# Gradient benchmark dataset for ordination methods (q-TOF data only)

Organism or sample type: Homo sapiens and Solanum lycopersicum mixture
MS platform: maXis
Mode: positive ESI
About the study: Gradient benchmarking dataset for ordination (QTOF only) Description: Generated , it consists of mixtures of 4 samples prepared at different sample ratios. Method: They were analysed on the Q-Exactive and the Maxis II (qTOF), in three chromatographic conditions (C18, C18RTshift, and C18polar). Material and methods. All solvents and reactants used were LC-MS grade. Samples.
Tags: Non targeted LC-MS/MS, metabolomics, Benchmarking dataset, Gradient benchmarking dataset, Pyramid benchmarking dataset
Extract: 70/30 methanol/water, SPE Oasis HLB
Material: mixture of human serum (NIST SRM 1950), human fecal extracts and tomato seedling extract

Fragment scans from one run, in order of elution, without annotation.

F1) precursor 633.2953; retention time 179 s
ProductMz,Abund
345.1835,16
383.1251,31
401.1380,100
402.1445,16
470.2665,24
471.2686,12
508.2109,97
509.2156,28
526.2140,13
527.2221,7
595.3476,24
596.3534,10
622.0275,9
633.3015,44

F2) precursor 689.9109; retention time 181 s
ProductMz,Abund
89.0613,13
133.0862,100
134.0910,11
144.0772,17
166.0905,14
175.0957,7
177.1118,67
178.1149,11
188.1032,7
210.1170,8
221.1383,24
265.1667,8
283.1761,12
602.0339,7

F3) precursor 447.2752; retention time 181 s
ProductMz,Abund
128.0704,18
255.2113,3
273.2226,5
430.3331,100
431.3362,25

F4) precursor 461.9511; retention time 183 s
ProductMz,Abund
87.0479,17
89.0620,60
109.1049,7
124.0833,6
131.0697,8
133.0862,100
175.1142,8
177.1109,15
199.0840,6
221.1382,8
223.0634,8
229.1361,8
343.0960,7
371.1135,7

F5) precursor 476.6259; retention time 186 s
ProductMz,Abund
89.0615,50
111.0730,11
115.0750,9
117.0890,13
124.0820,8
131.0666,8
133.0857,100
134.0885,11
146.0938,7
175.0972,7
177.1135,22
179.0185,6
239.1560,6
433.2012,8

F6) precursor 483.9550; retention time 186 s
ProductMz,Abund
89.0610,57
111.0723,8
133.0866,100
134.0857,8
177.1117,73
178.1259,8
221.1332,10
261.1333,9
305.1581,10
332.1849,8
393.2080,19
419.2316,10
437.2325,26
481.2665,15

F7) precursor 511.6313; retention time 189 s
ProductMz,Abund
89.0630,24
133.0869,100
134.0905,14
144.0768,19
163.0326,13
177.1121,56
182.0654,13
207.0557,18
221.1394,21
251.0790,27
277.0959,30
283.1753,19
393.2037,13
416.3530,18

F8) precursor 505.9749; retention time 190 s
ProductMz,Abund
87.0450,12
89.0628,37
102.0688,9
115.0732,8
133.0857,100
134.0907,7
171.0929,9
175.0976,9
177.1138,70
178.1127,7
221.1333,8
239.1527,14
437.2338,16
481.2502,8

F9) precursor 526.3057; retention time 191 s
ProductMz,Abund
89.0603,40
133.0864,100
144.0774,23
166.0910,16
174.0739,20
175.0935,14
177.1115,72
188.1074,20
221.1381,20
251.0809,30
277.0969,29
283.1774,18
479.2502,16
481.2608,14

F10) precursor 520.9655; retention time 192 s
ProductMz,Abund
87.0474,10
89.0624,22
102.0674,10
133.0609,11
133.0875,100
144.0774,19
177.1119,83
233.0710,9
251.0805,10
283.1729,11
375.1941,14
437.2429,19
463.2584,13
481.2704,14

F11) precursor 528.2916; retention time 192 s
ProductMz,Abund
89.0619,23
131.0717,15
133.0852,100
146.0967,10
177.1103,50
199.0988,16
221.1378,19
239.1531,10
283.1830,14
331.1652,13
393.2160,19
437.2358,18
481.2750,17
525.3000,15

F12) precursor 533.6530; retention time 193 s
ProductMz,Abund
89.0608,30
133.0872,99
134.0921,16
144.0785,19
166.0905,18
177.1140,100
178.1144,16
188.1030,12
221.1381,40
283.1761,13
349.1806,19
393.2063,14
481.2567,16
525.2841,16

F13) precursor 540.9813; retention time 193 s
ProductMz,Abund
89.0626,37
133.0875,100
144.0784,30
166.0909,38
177.1130,93
182.0612,14
188.1026,38
210.1165,22
221.1403,19
251.0813,19
277.0984,23
283.1770,22
287.1494,21
525.2878,13

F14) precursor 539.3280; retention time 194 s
ProductMz,Abund
89.0608,30
133.0865,100
144.0779,18
174.0746,13
177.1125,61
188.1044,20
207.0528,11
221.1389,40
233.0710,11
240.1096,12
277.0986,14
283.1764,17
309.1909,11
525.2879,11

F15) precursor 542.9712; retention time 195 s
ProductMz,Abund
89.0610,22
133.0862,100
134.0887,9
177.1131,61
178.1121,10
188.1038,9
221.1386,26
283.1779,10
331.1710,11
349.1780,14
393.2105,10
437.2339,12
481.2664,11
525.2879,14

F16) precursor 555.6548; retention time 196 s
ProductMz,Abund
133.0856,100
134.0892,11
138.0322,14
144.0778,41
166.0923,21
177.1142,99
188.1042,29
199.0969,13
207.0549,11
221.1380,37
283.1733,25
309.1906,12
437.2366,24
525.2830,15

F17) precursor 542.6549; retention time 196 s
ProductMz,Abund
87.0462,12
89.0616,31
131.0706,14
133.0865,100
146.0941,15
175.0965,15
177.1092,76
178.1146,12
221.1355,16
243.1206,12
349.1789,15
437.2295,16
481.2581,16
523.2631,13

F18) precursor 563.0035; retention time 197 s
ProductMz,Abund
87.0460,8
89.0606,28
133.0876,100
152.0625,6
177.1131,56
199.0958,10
221.1400,21
277.0992,6
283.1774,15
287.1458,7
349.1811,6
393.2085,8
481.2677,9
525.2803,6

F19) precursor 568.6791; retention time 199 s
ProductMz,Abund
89.0598,24
133.0854,100
144.0794,22
177.1126,92
188.1059,19
199.0960,13
221.1374,21
243.1174,17
283.1747,13
315.1657,25
316.1750,11
422.2430,13
423.2534,15
547.3245,11

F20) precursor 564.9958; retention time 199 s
ProductMz,Abund
89.0626,26
102.0685,27
133.0862,100
134.0863,17
177.1126,52
255.1490,20
283.1745,14
315.1709,47
412.2592,14
422.2438,44
423.2495,13
441.2606,16
519.2576,22
563.2492,23

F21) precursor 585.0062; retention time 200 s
ProductMz,Abund
89.0603,25
133.0862,90
144.0777,21
166.0905,21
175.0968,18
177.1124,60
188.1082,15
199.0934,22
210.1172,21
221.1419,20
265.1653,24
283.1736,30
481.2552,17
558.0164,100

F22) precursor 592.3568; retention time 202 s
ProductMz,Abund
89.0614,34
133.0856,63
166.0896,20
177.1142,61
221.1372,23
299.1723,52
300.1818,100
301.1856,20
331.1772,12
344.1688,13
345.1760,24
425.2645,30
468.2532,19
470.2666,50

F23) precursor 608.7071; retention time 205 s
ProductMz,Abund
89.0613,8
102.0685,7
124.0794,7
131.0702,9
133.0633,8
133.0865,40
164.0698,7
177.1140,26
180.1030,100
181.1025,16
182.0803,7
303.1677,33
358.1831,8
482.2218,7

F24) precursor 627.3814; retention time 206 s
ProductMz,Abund
89.0600,6
133.0853,20
175.0981,7
177.1107,19
180.1001,6
184.0994,6
275.1802,6
291.1682,16
303.1633,7
327.1335,13
393.9737,7
542.0039,13
624.0300,100
625.0391,27

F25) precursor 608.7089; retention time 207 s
ProductMz,Abund
126.0921,7
164.0757,6
177.1162,12
180.1019,100
181.1022,10
182.0790,7
303.1741,27
317.1455,6
323.0737,6
358.1894,19
482.2245,11
482.2744,7
483.2721,7
484.2422,7

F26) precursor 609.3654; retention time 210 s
ProductMz,Abund
136.1132,11
166.0904,9
180.1031,44
181.1022,7
259.1783,8
287.1390,6
303.1760,7
358.1915,7
359.1970,81
360.1993,13
484.2158,9
484.2812,100
485.2781,19
609.3622,49

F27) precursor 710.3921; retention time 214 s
ProductMz,Abund
84.0806,5
129.1013,6
180.1025,9
181.0471,7
191.0653,6
255.0792,5
293.1289,13
584.2985,6
585.2328,5
585.3057,38
586.3051,10
622.0139,8
708.4231,9
710.3868,100

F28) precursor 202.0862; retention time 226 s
ProductMz,Abund
91.0558,9
103.0571,22
115.0537,36
116.0580,5
117.0711,54
118.0705,8
126.0498,12
127.0569,22
143.0780,5
145.0656,100
146.0679,25
155.0602,99
156.0646,11
176.9809,5

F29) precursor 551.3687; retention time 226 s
ProductMz,Abund
299.1759,3
300.1828,8
301.1913,58
302.1952,12
426.2752,100
427.2778,31
428.2811,3

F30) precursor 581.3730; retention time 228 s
ProductMz,Abund
255.1189,7
257.1651,19
285.1582,18
299.1797,19
300.1852,43
301.1823,7
422.2458,45
423.2511,38
424.2619,100
425.2612,18
547.3299,14
549.3399,55
550.3460,15
578.4077,8
